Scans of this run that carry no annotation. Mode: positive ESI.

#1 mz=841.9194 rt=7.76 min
{380.2359, 2}; {409.2610, 2}; {438.2838, 2}; {801.5502, 2}; {823.5552, 2}; {823.8096, 4}; {825.5739, 4}; {825.8248, 7}; {826.0760, 9}; {826.3220, 7}; {826.5724, 3}; {838.0688, 2}; {838.3198, 3}; {838.5637, 2}; {839.8005, 2}; {840.0843, 21}; {840.3353, 34}; {841.9188, 100}

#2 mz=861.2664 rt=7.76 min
{409.2616, 3}; {816.3038, 3}; {823.5615, 5}; {825.5666, 4}; {825.8196, 7}; {826.0782, 6}; {826.3232, 3}; {840.3320, 9}; {840.5845, 13}; {840.8381, 11}; {841.0894, 6}; {841.3268, 4}; {841.5844, 28}; {841.9191, 30}; {842.2529, 22}; {842.5827, 11}; {859.5941, 5}; {861.2674, 100}

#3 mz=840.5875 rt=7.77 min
{409.2605, 8}; {496.3230, 8}; {525.3458, 9}; {554.3700, 8}; {641.4348, 10}; {823.3077, 8}; {823.8085, 9}; {825.5659, 10}; {825.8201, 30}; {826.0767, 17}; {826.3218, 24}; {826.5721, 11}; {837.5676, 12}; {837.8192, 9}; {838.0693, 16}; {838.3243, 10}; {838.5670, 11}; {840.5852, 100}

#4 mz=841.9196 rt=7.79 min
{583.3936, 2}; {801.7956, 3}; {823.5537, 3}; {823.8070, 2}; {824.0598, 2}; {825.5722, 4}; {825.8248, 8}; {826.0739, 9}; {826.3256, 5}; {826.5768, 3}; {838.0663, 4}; {838.3165, 3}; {838.5639, 4}; {838.8167, 2}; {839.5533, 2}; {840.0828, 23}; {840.3315, 35}; {841.9177, 100}

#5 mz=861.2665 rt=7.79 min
{467.3032, 3}; {780.5624, 5}; {825.5743, 7}; {825.8217, 7}; {826.0764, 6}; {826.3192, 6}; {840.0817, 4}; {840.3345, 9}; {840.5897, 9}; {840.8349, 13}; {841.0866, 7}; {841.5837, 21}; {841.9178, 27}; {842.2525, 18}; {842.5830, 8}; {842.9270, 4}; {859.5859, 3}; {861.2657, 100}

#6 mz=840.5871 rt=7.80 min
{186.0992, 7}; {380.2391, 8}; {438.2765, 7}; {467.3043, 7}; {794.2880, 7}; {823.5570, 9}; {825.5743, 14}; {825.8227, 19}; {826.0769, 26}; {826.3271, 23}; {826.5782, 8}; {827.0795, 7}; {837.5661, 16}; {837.8255, 15}; {838.0687, 19}; {838.3201, 17}; {838.5696, 11}; {840.5850, 100}

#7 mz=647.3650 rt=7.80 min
{104.9547, 6}; {162.0231, 3}; {172.9544, 3}; {184.8638, 8}; {186.9721, 5}; {226.0092, 3}; {228.9628, 5}; {254.9627, 5}; {266.8765, 3}; {268.9809, 7}; {284.8370, 3}; {380.2393, 3}; {608.4199, 39}; {609.4232, 20}; {645.3954, 3}; {645.5540, 6}; {647.3635, 100}

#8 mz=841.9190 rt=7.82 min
{409.2542, 2}; {467.3034, 2}; {525.3503, 2}; {525.8492, 2}; {699.4788, 2}; {801.2913, 2}; {823.3077, 2}; {825.5709, 6}; {825.8256, 8}; {826.0737, 9}; {826.3212, 7}; {826.5642, 3}; {838.0731, 2}; {838.3245, 4}; {838.5663, 3}; {840.0850, 24}; {840.3338, 45}; {841.9172, 100}

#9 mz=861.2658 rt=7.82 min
{496.3318, 3}; {780.5650, 4}; {825.5712, 3}; {825.8271, 6}; {826.0699, 7}; {826.3292, 5}; {840.0820, 7}; {840.3351, 12}; {840.5864, 11}; {840.8317, 10}; {841.0811, 7}; {841.5837, 19}; {841.9150, 24}; {842.2523, 17}; {842.5870, 8}; {842.9258, 4}; {859.5734, 3}; {861.2662, 100}

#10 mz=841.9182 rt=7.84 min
{409.2563, 3}; {438.2815, 2}; {467.3024, 2}; {467.8090, 2}; {801.5596, 2}; {825.5752, 5}; {825.8210, 12}; {826.0697, 7}; {826.3243, 8}; {826.5764, 4}; {826.8328, 3}; {838.0745, 4}; {838.3207, 5}; {838.5709, 4}; {839.3022, 4}; {840.0820, 23}; {840.3335, 44}; {841.9181, 100}

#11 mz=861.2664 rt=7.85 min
{780.5587, 3}; {825.5725, 5}; {825.8221, 6}; {826.0728, 6}; {826.3172, 4}; {826.5663, 3}; {840.0830, 4}; {840.3317, 13}; {840.5809, 12}; {840.8348, 11}; {841.0812, 6}; {841.5830, 18}; {841.9174, 21}; {842.2523, 14}; {842.5882, 10}; {842.9236, 4}; {859.5767, 4}; {861.2655, 100}

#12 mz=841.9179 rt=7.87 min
{438.2790, 3}; {525.3467, 3}; {554.3609, 3}; {612.4098, 3}; {794.2892, 3}; {823.5599, 2}; {825.5686, 6}; {825.8203, 12}; {826.0742, 9}; {826.3217, 8}; {826.5692, 4}; {838.0645, 4}; {838.3139, 4}; {838.5662, 4}; {839.5561, 5}; {840.0809, 26}; {840.3319, 58}; {841.9170, 100}

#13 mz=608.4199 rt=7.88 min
{104.9565, 13}; {172.9545, 6}; {176.0405, 2}; {184.8640, 6}; {186.9693, 5}; {196.9688, 2}; {209.0615, 2}; {228.9630, 5}; {254.9624, 2}; {257.0177, 2}; {268.9833, 3}; {282.9626, 2}; {608.4200, 100}

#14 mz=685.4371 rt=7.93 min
{104.9568, 1}; {172.9512, 1}; {184.8637, 1}; {186.9720, 1}; {228.9616, 1}; {254.9633, 1}; {519.2584, 3}; {520.2582, 2}; {647.3603, 1}; {683.4218, 1}; {685.4378, 100}

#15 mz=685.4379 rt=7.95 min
{104.9566, 1}; {176.0412, 1}; {186.9718, 2}; {254.9627, 1}; {519.2593, 2}; {647.3624, 1}; {685.4370, 100}

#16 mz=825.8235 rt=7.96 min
{186.9728, 7}; {496.3210, 7}; {496.8306, 6}; {612.4053, 8}; {779.2853, 9}; {779.5318, 8}; {779.7853, 8}; {780.0350, 6}; {786.7739, 7}; {812.3143, 7}; {822.5698, 6}; {823.0540, 9}; {823.3013, 12}; {823.5564, 21}; {823.8033, 11}; {824.0569, 9}; {824.3195, 8}; {825.8222, 100}

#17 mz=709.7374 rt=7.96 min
{172.9514, 8}; {184.8643, 9}; {186.9716, 12}; {228.9628, 8}; {268.9792, 16}; {495.2639, 10}; {551.3248, 26}; {552.3284, 9}; {607.3901, 36}; {608.3984, 10}; {663.4501, 38}; {664.4648, 9}; {665.3511, 12}; {665.9637, 8}; {694.9717, 18}; {695.2230, 14}; {706.2408, 12}; {709.7353, 100}

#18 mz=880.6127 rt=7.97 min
{268.9780, 6}; {838.3248, 11}; {840.0820, 27}; {840.3295, 36}; {840.5864, 34}; {840.8312, 17}; {841.0884, 22}; {841.3362, 11}; {860.9326, 42}; {861.2634, 80}; {861.6008, 51}; {861.9330, 18}; {862.2702, 12}; {862.5991, 8}; {876.6081, 13}; {876.9428, 10}; {877.1150, 7}; {880.6145, 100}

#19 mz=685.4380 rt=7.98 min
{104.9574, 1}; {184.8648, 1}; {186.9699, 1}; {519.2568, 3}; {520.2620, 1}; {647.3685, 1}; {685.4381, 100}

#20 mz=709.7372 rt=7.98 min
{186.9682, 13}; {228.9627, 13}; {268.9799, 8}; {397.2643, 9}; {495.2610, 16}; {551.3246, 25}; {607.3920, 28}; {608.3954, 14}; {663.4543, 39}; {664.4594, 15}; {665.3557, 10}; {666.3665, 10}; {666.4565, 9}; {695.2253, 24}; {695.4731, 18}; {695.7233, 10}; {706.4848, 8}; {709.7405, 100}

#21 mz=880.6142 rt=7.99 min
{825.8167, 9}; {837.8165, 12}; {840.0845, 19}; {840.3344, 45}; {840.5839, 38}; {840.8345, 33}; {841.0828, 10}; {860.5938, 10}; {860.9327, 49}; {861.2662, 53}; {861.5977, 40}; {861.9330, 17}; {862.2653, 9}; {862.6048, 10}; {876.6122, 12}; {877.1012, 9}; {877.6049, 9}; {880.6114, 100}

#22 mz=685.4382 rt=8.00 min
{104.9564, 1}; {186.9702, 1}; {266.8735, 1}; {519.2565, 3}; {520.2649, 1}; {685.4375, 100}

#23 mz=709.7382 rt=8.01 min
{117.0558, 11}; {186.9719, 16}; {228.9650, 9}; {268.9801, 10}; {438.7943, 9}; {495.2570, 12}; {551.3337, 18}; {607.3843, 25}; {608.3933, 9}; {663.4544, 38}; {664.4515, 10}; {665.4512, 8}; {694.9718, 8}; {695.2203, 10}; {695.4753, 16}; {706.2392, 7}; {707.5024, 8}; {709.7373, 100}

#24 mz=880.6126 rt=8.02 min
{837.8193, 11}; {838.0674, 7}; {840.0891, 18}; {840.3320, 43}; {840.5828, 46}; {840.8348, 22}; {841.0850, 17}; {841.3323, 9}; {860.9280, 39}; {861.2673, 66}; {861.5986, 40}; {861.9374, 22}; {862.2743, 8}; {862.5956, 7}; {876.9501, 9}; {877.3612, 9}; {877.6042, 7}; {880.6161, 100}

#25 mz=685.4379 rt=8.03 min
{104.9555, 1}; {186.9704, 1}; {268.9862, 1}; {519.2569, 3}; {520.2589, 1}; {647.3661, 1}; {685.4366, 100}

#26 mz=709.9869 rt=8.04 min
{104.9564, 11}; {186.9694, 11}; {268.9846, 8}; {380.2370, 6}; {438.7841, 6}; {495.2660, 7}; {525.3459, 8}; {551.3247, 15}; {607.3891, 23}; {612.4120, 7}; {663.4570, 25}; {664.4562, 11}; {665.9564, 6}; {694.9765, 8}; {695.2243, 11}; {695.4745, 8}; {706.4796, 10}; {709.9891, 100}

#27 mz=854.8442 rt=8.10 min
{554.3716, 30}; {812.3044, 30}; {812.5442, 29}; {840.0792, 53}; {840.3311, 87}; {840.5869, 67}; {840.8409, 66}; {841.0927, 35}; {851.0903, 37}; {851.3406, 71}; {851.5925, 88}; {851.8423, 67}; {851.9241, 24}; {852.0901, 25}; {852.3442, 29}; {852.5850, 28}; {852.8295, 29}; {854.8477, 100}

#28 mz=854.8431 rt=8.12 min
{380.2338, 17}; {812.0546, 17}; {812.3088, 20}; {812.5531, 28}; {840.0809, 36}; {840.3301, 45}; {840.5854, 74}; {840.8406, 34}; {850.9296, 17}; {851.0909, 33}; {851.3429, 34}; {851.5894, 63}; {851.8434, 59}; {852.0870, 27}; {852.3327, 16}; {852.8356, 20}; {853.0699, 18}; {854.8445, 100}

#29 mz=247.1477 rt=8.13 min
{104.9563, 4}; {107.0235, 12}; {124.0541, 100}; {148.0583, 33}; {165.0866, 8}; {166.9800, 9}; {184.8646, 5}

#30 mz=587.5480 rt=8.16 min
{104.9552, 10}; {132.9565, 3}; {155.9847, 2}; {172.9531, 3}; {175.0104, 3}; {176.0419, 7}; {184.8637, 7}; {186.9685, 5}; {196.9710, 3}; {268.9816, 4}; {355.9138, 2}; {519.2560, 27}; {520.2641, 11}; {585.4444, 23}; {587.5474, 100}

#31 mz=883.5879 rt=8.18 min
{826.0723, 8}; {840.0785, 10}; {840.3295, 30}; {840.5839, 32}; {840.8328, 25}; {841.0858, 12}; {860.9291, 49}; {861.2656, 61}; {861.5978, 52}; {861.9345, 27}; {862.2682, 9}; {879.9388, 15}; {880.2798, 90}; {880.6129, 100}; {880.9458, 73}; {881.2826, 36}; {881.6148, 24}; {881.9496, 10}

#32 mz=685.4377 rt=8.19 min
{519.2552, 1}; {685.4376, 100}

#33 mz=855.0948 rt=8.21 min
{496.3230, 21}; {685.4409, 18}; {686.4378, 18}; {687.4479, 40}; {812.5535, 17}; {840.0826, 22}; {840.3282, 40}; {840.5839, 51}; {840.8339, 39}; {841.0828, 29}; {851.3412, 41}; {851.5867, 55}; {851.8453, 45}; {852.0892, 24}; {852.3322, 23}; {852.5762, 30}; {852.8320, 19}; {855.0967, 100}

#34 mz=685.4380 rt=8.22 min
{685.4375, 100}

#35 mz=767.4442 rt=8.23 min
{102.0908, 10}; {685.4378, 100}; {686.4407, 53}; {687.4449, 13}

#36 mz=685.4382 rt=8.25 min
{685.4379, 100}

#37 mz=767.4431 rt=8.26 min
{102.0912, 8}; {685.4371, 100}; {686.4411, 52}; {687.4440, 13}

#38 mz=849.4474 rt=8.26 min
{685.4368, 100}; {686.4409, 43}; {687.4434, 13}

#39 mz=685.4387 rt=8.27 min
{685.4380, 100}

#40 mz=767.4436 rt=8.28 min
{102.0911, 8}; {685.4380, 100}; {686.4421, 48}; {687.4438, 10}

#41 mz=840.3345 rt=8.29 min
{175.0074, 9}; {176.0393, 10}; {685.4400, 15}; {686.4413, 76}; {687.4442, 56}; {688.4479, 14}; {825.5740, 11}; {825.8251, 25}; {826.0790, 11}; {826.3269, 9}; {826.5701, 8}; {837.5632, 10}; {837.8156, 10}; {838.0664, 17}; {838.3210, 12}; {838.5566, 8}; {838.8178, 8}; {840.3354, 100}

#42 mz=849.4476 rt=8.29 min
{685.4388, 100}; {686.4423, 45}; {687.4435, 11}

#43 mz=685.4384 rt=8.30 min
{685.4383, 100}

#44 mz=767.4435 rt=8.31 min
{102.0915, 7}; {685.4390, 100}; {686.4408, 53}; {687.4451, 12}

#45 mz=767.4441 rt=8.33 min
{102.0908, 6}; {685.4383, 100}; {686.4406, 53}; {687.4450, 13}

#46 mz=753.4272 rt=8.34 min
{88.0729, 9}; {685.4385, 100}; {686.4427, 52}; {687.4471, 13}

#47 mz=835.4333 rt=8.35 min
{685.4379, 100}; {686.4420, 46}; {687.4430, 11}

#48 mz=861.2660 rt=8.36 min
{186.0996, 2}; {438.2800, 2}; {496.3278, 2}; {496.8293, 2}; {525.3453, 2}; {554.3682, 2}; {583.3939, 2}; {685.4359, 4}; {686.4430, 3}; {825.8274, 2}; {826.0685, 2}; {840.0820, 1}; {840.3292, 6}; {840.5847, 7}; {840.8334, 5}; {841.0839, 2}; {841.3315, 2}; {861.2667, 100}

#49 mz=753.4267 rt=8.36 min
{88.0728, 5}; {685.4375, 100}; {686.4400, 56}; {687.4413, 13}

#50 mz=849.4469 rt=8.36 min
{685.4376, 100}; {686.4413, 49}; {687.4422, 13}

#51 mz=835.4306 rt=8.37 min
{685.4368, 100}; {686.4404, 46}; {687.4437, 11}

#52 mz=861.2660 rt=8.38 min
{409.2555, 2}; {467.8084, 2}; {496.3259, 2}; {496.8261, 1}; {525.8470, 1}; {554.3696, 2}; {685.4358, 6}; {686.4396, 2}; {795.5476, 1}; {825.8262, 2}; {826.0811, 2}; {826.3223, 1}; {840.0826, 2}; {840.3307, 6}; {840.5800, 6}; {840.8338, 6}; {841.0742, 2}; {861.2651, 100}

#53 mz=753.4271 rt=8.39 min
{88.0731, 5}; {685.4369, 100}; {686.4393, 49}; {687.4418, 13}

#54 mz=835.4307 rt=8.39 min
{685.4372, 100}; {686.4402, 47}; {687.4435, 11}

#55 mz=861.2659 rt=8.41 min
{409.2610, 2}; {438.2784, 2}; {447.2850, 2}; {467.3062, 2}; {525.3498, 2}; {583.3959, 2}; {685.4387, 5}; {686.4372, 2}; {825.5736, 2}; {825.8150, 2}; {826.0618, 2}; {840.0824, 2}; {840.3334, 5}; {840.5832, 8}; {840.8381, 8}; {841.0850, 2}; {841.3323, 2}; {861.2651, 100}

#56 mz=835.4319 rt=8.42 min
{685.4377, 100}; {686.4415, 47}; {687.4446, 11}

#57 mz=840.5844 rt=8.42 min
{175.0072, 11}; {176.0389, 7}; {176.9875, 13}; {415.9288, 6}; {685.4396, 18}; {686.4407, 42}; {687.4436, 58}; {688.4445, 10}; {825.8213, 9}; {826.0691, 11}; {826.3215, 15}; {837.0876, 7}; {837.5679, 9}; {837.8181, 18}; {838.0718, 17}; {838.3154, 12}; {838.5629, 6}; {840.5845, 100}

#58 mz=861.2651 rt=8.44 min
{380.2357, 1}; {409.2603, 1}; {438.2799, 3}; {467.3034, 2}; {496.3246, 3}; {525.3452, 2}; {554.3652, 2}; {612.4121, 2}; {641.9371, 2}; {685.4331, 4}; {686.4357, 2}; {826.0670, 2}; {840.0940, 2}; {840.3291, 6}; {840.5792, 7}; {840.8348, 6}; {841.0872, 3}; {861.2645, 100}

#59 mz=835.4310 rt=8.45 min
{685.4376, 100}; {686.4393, 44}; {687.4415, 11}

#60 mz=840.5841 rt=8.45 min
{175.0084, 9}; {176.0402, 11}; {176.9887, 9}; {493.3225, 9}; {685.4383, 20}; {686.4424, 42}; {687.4426, 64}; {688.4512, 8}; {825.5663, 7}; {825.8203, 19}; {826.0710, 8}; {826.3293, 14}; {837.5757, 13}; {837.8177, 8}; {838.0690, 21}; {838.3202, 15}; {838.5674, 8}; {840.5825, 100}

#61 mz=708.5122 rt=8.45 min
{389.2429, 4}; {439.2007, 4}; {495.2626, 43}; {496.2639, 13}; {496.3300, 5}; {551.3252, 60}; {552.3320, 23}; {553.3384, 9}; {554.3663, 6}; {607.3902, 91}; {608.3942, 43}; {609.3979, 13}; {663.4561, 100}; {664.4590, 46}; {665.4645, 17}; {688.2194, 9}; {708.5071, 7}

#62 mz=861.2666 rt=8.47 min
{380.2361, 2}; {409.2579, 2}; {438.2824, 2}; {467.3048, 3}; {496.3271, 3}; {525.3500, 2}; {583.3892, 2}; {685.4420, 3}; {686.4420, 2}; {825.8278, 2}; {826.0783, 2}; {840.0841, 3}; {840.3348, 5}; {840.5846, 6}; {840.8364, 6}; {841.0847, 4}; {841.3403, 2}; {861.2676, 100}

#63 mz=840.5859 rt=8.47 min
{175.0097, 12}; {176.9890, 8}; {473.9801, 10}; {685.4399, 16}; {686.4407, 37}; {687.4415, 42}; {688.4519, 11}; {825.5723, 12}; {825.8269, 10}; {826.0740, 18}; {826.3223, 9}; {826.8237, 10}; {837.5724, 11}; {837.8217, 17}; {838.0679, 19}; {838.3088, 10}; {838.5714, 22}; {840.5864, 100}

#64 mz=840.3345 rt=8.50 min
{176.0422, 6}; {467.2992, 8}; {583.3897, 6}; {670.4554, 6}; {685.4407, 12}; {686.4399, 51}; {687.4465, 33}; {825.5721, 12}; {825.8210, 15}; {826.0737, 19}; {826.3271, 8}; {837.5671, 10}; {837.8187, 10}; {838.0728, 20}; {838.3185, 13}; {838.5607, 9}; {838.8234, 11}; {840.3351, 100}

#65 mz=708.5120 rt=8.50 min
{409.2518, 7}; {438.2772, 10}; {439.1969, 7}; {495.2582, 48}; {496.2639, 13}; {551.3265, 81}; {552.3277, 30}; {553.3360, 8}; {607.3900, 100}; {608.3926, 51}; {609.3944, 13}; {663.4546, 98}; {664.4567, 65}; {665.4588, 13}; {688.4727, 10}; {688.7244, 8}; {706.4842, 10}; {708.5137, 12}

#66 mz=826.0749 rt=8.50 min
{165.0897, 10}; {409.2578, 20}; {467.3072, 12}; {474.3098, 11}; {496.3212, 16}; {512.9974, 9}; {685.4359, 29}; {686.4394, 61}; {687.4531, 18}; {737.5040, 10}; {757.5211, 17}; {758.0263, 10}; {779.5317, 14}; {780.0320, 14}; {783.2759, 11}; {787.2938, 10}; {822.2302, 10}; {826.0779, 100}

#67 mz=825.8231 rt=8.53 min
{158.1268, 11}; {474.3074, 6}; {493.6534, 8}; {512.6752, 7}; {513.0030, 7}; {554.3672, 7}; {583.3961, 7}; {612.4186, 7}; {670.4483, 9}; {685.4410, 16}; {686.4404, 24}; {780.2765, 9}; {782.5303, 7}; {783.0344, 11}; {783.7816, 8}; {805.5541, 13}; {823.5594, 7}; {825.8242, 100}

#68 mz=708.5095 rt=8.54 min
{186.9721, 19}; {495.2585, 56}; {496.2643, 15}; {551.3251, 83}; {552.3296, 33}; {559.5154, 13}; {583.3890, 10}; {607.3907, 100}; {608.3959, 44}; {609.3925, 9}; {621.4168, 9}; {663.4537, 87}; {664.4540, 43}; {666.2109, 11}; {679.4600, 14}; {691.4668, 9}; {691.7267, 9}; {706.4852, 18}

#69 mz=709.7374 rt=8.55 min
{186.9687, 5}; {438.2777, 5}; {467.2980, 5}; {495.2661, 15}; {496.2659, 5}; {525.3514, 4}; {551.3254, 29}; {552.3331, 13}; {554.3704, 5}; {559.5175, 8}; {560.5185, 6}; {607.3912, 39}; {608.3932, 12}; {612.9219, 4}; {663.4545, 42}; {664.4574, 19}; {666.2046, 4}; {709.7367, 100}

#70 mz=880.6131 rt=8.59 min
{217.0840, 5}; {685.4372, 5}; {837.8215, 5}; {840.0835, 17}; {840.3334, 39}; {840.5837, 29}; {840.8379, 22}; {841.0875, 7}; {841.3304, 5}; {860.9347, 30}; {861.2640, 33}; {861.6016, 26}; {861.9405, 16}; {862.2717, 6}; {877.1057, 8}; {877.6074, 6}; {878.1016, 6}; {880.6141, 100}

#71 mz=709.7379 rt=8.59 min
{409.2609, 5}; {467.3031, 5}; {473.9798, 4}; {495.2652, 17}; {496.3201, 4}; {525.3459, 4}; {551.3266, 29}; {552.3293, 9}; {559.5154, 11}; {560.5204, 4}; {607.3934, 26}; {608.3940, 12}; {612.4094, 5}; {641.4308, 5}; {663.4541, 24}; {664.4615, 13}; {706.4828, 6}; {709.7368, 100}

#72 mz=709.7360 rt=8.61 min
{104.9581, 5}; {186.9719, 6}; {380.2359, 5}; {409.2590, 4}; {467.3047, 5}; {495.2606, 12}; {496.2639, 5}; {551.3254, 28}; {552.3299, 7}; {554.3696, 6}; {559.5092, 16}; {607.3876, 33}; {608.3978, 7}; {641.4299, 4}; {663.4559, 35}; {664.4557, 10}; {706.4813, 5}; {709.7359, 100}

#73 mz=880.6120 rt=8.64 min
{685.4372, 4}; {838.0663, 5}; {840.0834, 15}; {840.3309, 26}; {840.5856, 25}; {840.8357, 11}; {841.0836, 11}; {841.3326, 6}; {860.9285, 22}; {861.2676, 26}; {861.5953, 15}; {861.9320, 9}; {862.2683, 4}; {876.8511, 5}; {877.1047, 7}; {877.3646, 4}; {879.0793, 3}; {880.6102, 100}

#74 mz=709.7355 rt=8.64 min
{351.2114, 5}; {438.2751, 6}; {467.3034, 6}; {495.2599, 20}; {551.3265, 25}; {552.3273, 6}; {554.3716, 8}; {559.5124, 23}; {560.5211, 10}; {583.3858, 6}; {607.3917, 28}; {608.3904, 11}; {612.9127, 6}; {663.4540, 31}; {664.4542, 11}; {665.4630, 5}; {706.8207, 5}; {709.7361, 100}

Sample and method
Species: Paenibacillus
Instrument: impact HD
Study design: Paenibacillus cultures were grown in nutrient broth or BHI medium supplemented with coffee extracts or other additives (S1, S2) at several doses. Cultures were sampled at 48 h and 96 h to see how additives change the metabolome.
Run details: time: 96 h; material: bacterial culture extract; medium: Nutrient Broth
Data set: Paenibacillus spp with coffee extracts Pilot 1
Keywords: Paenibacillus, Coffee
Accession: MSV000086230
